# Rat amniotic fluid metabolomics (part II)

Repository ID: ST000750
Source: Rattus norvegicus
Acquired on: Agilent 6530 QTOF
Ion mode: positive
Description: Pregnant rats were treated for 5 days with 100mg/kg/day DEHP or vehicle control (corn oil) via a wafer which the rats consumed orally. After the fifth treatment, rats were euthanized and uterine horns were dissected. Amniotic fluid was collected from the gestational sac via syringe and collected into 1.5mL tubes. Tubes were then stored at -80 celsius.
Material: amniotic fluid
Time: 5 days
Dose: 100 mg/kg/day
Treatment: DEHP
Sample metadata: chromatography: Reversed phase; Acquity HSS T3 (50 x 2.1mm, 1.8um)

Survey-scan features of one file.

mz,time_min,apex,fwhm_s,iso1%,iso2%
543.278,22.26,6.5e3,3,48,-
770.960,22.26,5.6e3,3,-,-
531.303,22.26,5.5e3,3,52,21
275.136,22.26,5.2e3,6,-,-
280.172,22.26,4.4e3,4,-,-
526.952,22.26,4.2e3,3,-,-
517.810,22.26,4.0e3,3,-,-
417.775,22.26,4.0e3,6,-,-
686.748,22.26,3.8e3,3,-,-
800.962,22.26,3.4e3,3,-,-
535.791,22.26,3.1e3,4,-,-
782.955,22.26,2.9e3,2,-,-
596.267,22.26,2.8e3,4,60,-
693.066,22.26,2.8e3,3,115,-
783.960,22.26,2.7e3,2,78,-
403.767,22.26,2.4e3,3,-,-
781.954,22.26,2.3e3,2,-,-
825.948,22.26,2.2e3,3,77,-
801.950,22.26,2.1e3,2,-,-
418.270,22.26,1.9e3,5,-,-
476.275,22.27,1.0e4,4,26,-
775.983,22.27,9.8e3,3,82,-
741.953,22.27,5.8e3,3,89,-
530.311,22.27,4.6e3,4,-,-
779.477,22.27,4.4e3,3,54,-
949.621,22.27,3.7e3,2,-,-
971.603,22.27,3.5e3,3,-,-
278.629,22.27,3.3e3,5,-,-
987.571,22.27,2.8e3,2,-,-
583.296,22.27,2.4e3,5,-,-
859.526,22.27,2.2e3,3,-,-
507.619,22.27,2.0e3,2,-,-
537.305,22.28,5.5e3,4,54,-
539.311,22.28,4.3e3,4,65,-
787.981,22.28,4.1e3,3,79,-
587.311,22.28,3.6e3,5,-,-
606.304,22.28,2.9e3,3,-,-
288.638,22.28,2.7e3,3,-,-
240.101,22.28,2.4e3,4,-,-
433.783,22.28,5.5e3,6,-,-
577.285,22.28,3.8e3,3,-,-
602.276,22.28,3.7e3,5,-,-
551.319,22.28,3.6e3,3,-,-
277.209,22.28,3.4e3,3,-,-
549.308,22.28,2.7e3,2,-,-
290.639,22.28,2.0e3,3,-,-
480.310,22.29,1.0e4,3,-,-
259.638,22.29,6.9e3,2,-,-
271.634,22.29,5.4e3,4,35,-
302.641,22.29,2.0e3,3,-,-
474.338,22.29,1.9e3,4,-,-
504.310,22.30,7.7e3,3,-,-
299.258,22.30,6.1e3,4,30,-
381.246,22.30,2.7e3,4,-,-
351.251,22.31,1.2e4,5,-,-
184.110,22.31,2.6e3,5,-,-
427.266,22.31,2.3e3,2,-,-
357.240,22.32,1.2e4,3,-,-
336.256,22.32,3.6e3,4,-,-
365.266,22.32,3.4e3,6,-,-
506.305,22.32,2.7e3,2,-,-
425.376,22.32,2.1e3,4,-,-
411.287,22.33,5.8e3,3,-,-
336.323,22.33,4.3e3,3,-,-
408.335,22.33,2.6e3,5,-,-
156.986,22.33,2.4e3,5,-,-
214.917,22.33,4.1e3,5,-,-
414.431,22.33,3.6e3,2,-,-
168.016,22.33,2.3e3,21,-,-
319.244,22.33,2.2e3,3,-,-
323.252,22.34,8.2e3,6,27,-
259.205,22.34,3.9e3,3,-,-
269.242,22.34,2.9e3,4,-,-
223.146,22.34,2.3e3,3,-,-
214.139,22.34,2.3e3,8,38,-
407.334,22.34,2.0e3,3,-,-
491.296,22.34,2.0e3,4,-,-
305.021,22.34,1.9e3,18,-,-
329.248,22.35,3.3e3,3,-,-
352.318,22.36,5.1e3,3,-,-
305.663,22.36,2.9e3,3,-,-
439.259,22.36,2.5e3,3,-,-
334.630,22.36,2.2e3,7,-,-
301.641,22.37,7.2e3,5,35,-
564.315,22.37,4.3e3,3,57,-
630.310,22.37,3.9e3,4,-,-
302.640,22.37,3.8e3,3,-,-
584.306,22.37,3.3e3,5,-,-
300.641,22.37,3.1e3,3,-,-
565.826,22.37,2.9e3,3,-,-
535.320,22.37,2.6e3,3,-,-
381.870,22.37,2.5e3,3,-,-
612.325,22.38,1.2e4,4,33,-
322.632,22.38,1.2e4,4,34,-
560.310,22.38,1.1e4,3,-,-
504.311,22.38,8.2e3,4,37,-
562.313,22.38,7.5e3,3,51,-
272.666,22.38,5.3e3,3,54,-
547.648,22.38,5.2e3,3,73,-
813.999,22.38,4.8e3,3,91,-
